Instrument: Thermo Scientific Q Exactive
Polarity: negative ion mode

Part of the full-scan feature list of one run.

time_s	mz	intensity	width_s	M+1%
257	172.040	3.0e6	6	11
257	143.107	3.0e6	7	10
257	171.056	1.0e6	23	11
257	116.050	7.9e5	7	8
257	146.024	5.7e5	16	8
257	271.227	5.3e5	6	-
257	188.035	5.2e5	6	-
258	241.073	6.8e6	6	13
258	766.538	2.8e6	6	43
258	182.045	1.9e6	10	8
258	152.035	1.7e6	7	7
258	219.077	1.7e6	6	12
258	145.040	1.3e6	6	8
258	115.076	1.1e6	7	6
258	129.092	9.1e5	7	-
258	101.060	8.9e5	23	5
258	164.035	8.6e5	7	-
258	762.507	7.5e5	6	-
258	738.507	7.5e5	6	-
258	790.538	6.7e5	6	-
258	265.074	5.9e5	9	9
260	95.025	9.3e6	6	4
260	247.120	6.8e5	6	12
274	121.040	3.2e6	9	7
276	172.088	7.1e5	47	11
279	172.957	1.2e6	59	-
279	216.077	7.1e5	48	11
279	154.947	5.9e5	62	-
292	179.038	5.0e5	118	-
310	73.029	8.0e5	157	4
314	158.046	7.9e5	15	7
316	159.064	7.3e5	93	-
316	135.045	5.9e5	22	-
323	208.934	1.2e6	18	-
324	345.087	6.1e5	53	11
324	135.045	6.0e5	10	-
335	134.894	8.8e5	19	-
336	330.919	5.1e5	21	21
339	114.936	1.6e6	176	3
353	125.900	8.9e5	18	-
381	126.905	6.4e5	28	-
395	168.066	2.4e7	34	9
395	204.043	5.6e6	36	9
395	138.056	1.2e6	37	7
395	126.905	6.3e5	13	-
397	150.056	7.6e6	34	8
397	166.051	1.8e6	39	9
397	122.061	8.3e5	34	7
398	243.081	5.4e5	76	-
401	293.176	2.7e6	40	17
401	329.152	7.1e5	37	18
404	154.062	5.2e5	47	-
405	183.060	1.0e6	47	-
407	118.041	8.8e5	47	-
408	218.034	8.2e5	52	-
410	136.051	8.3e5	47	-
413	90.019	5.4e5	47	-
427	125.900	1.4e6	47	-
427	885.548	8.3e5	7	51
427	165.078	6.1e5	16	8
430	201.055	9.4e5	16	7
430	345.087	5.9e5	6	12
441	123.949	1.6e6	16	-
443	199.970	8.5e5	34	-
444	464.986	7.2e5	31	-
444	499.656	5.0e5	30	-
446	460.992	6.7e5	30	-
446	382.486	5.8e5	31	-
446	463.987	5.6e5	30	-
446	461.991	5.5e5	30	-
446	353.987	5.2e5	31	-
447	248.979	1.7e6	34	-
450	462.989	1.2e6	30	-
450	357.981	9.0e5	30	-
450	407.989	7.2e5	29	-
450	358.980	5.7e5	31	-
451	144.970	3.1e6	33	-
451	354.986	1.4e6	31	-
451	305.977	6.1e5	32	-
451	127.943	6.0e5	31	-
451	383.484	5.8e5	30	-
451	498.324	5.5e5	29	14
451	515.992	5.1e5	30	46
453	140.976	9.8e6	31	-
453	142.973	9.5e6	31	-
453	70.946	6.8e6	31	-
453	193.979	6.3e6	34	-
453	87.972	5.7e6	31	-
453	89.969	3.9e6	31	-
453	329.483	1.9e6	31	-
453	125.946	1.8e6	31	-
453	356.983	1.7e6	30	-
453	330.481	1.5e6	33	-
453	303.979	1.5e6	31	-
453	106.923	1.1e6	31	-
453	74.940	9.7e5	31	-
453	327.486	8.4e5	31	-
453	91.967	6.6e5	31	-
454	195.976	8.0e6	34	-
454	301.982	1.9e6	31	-
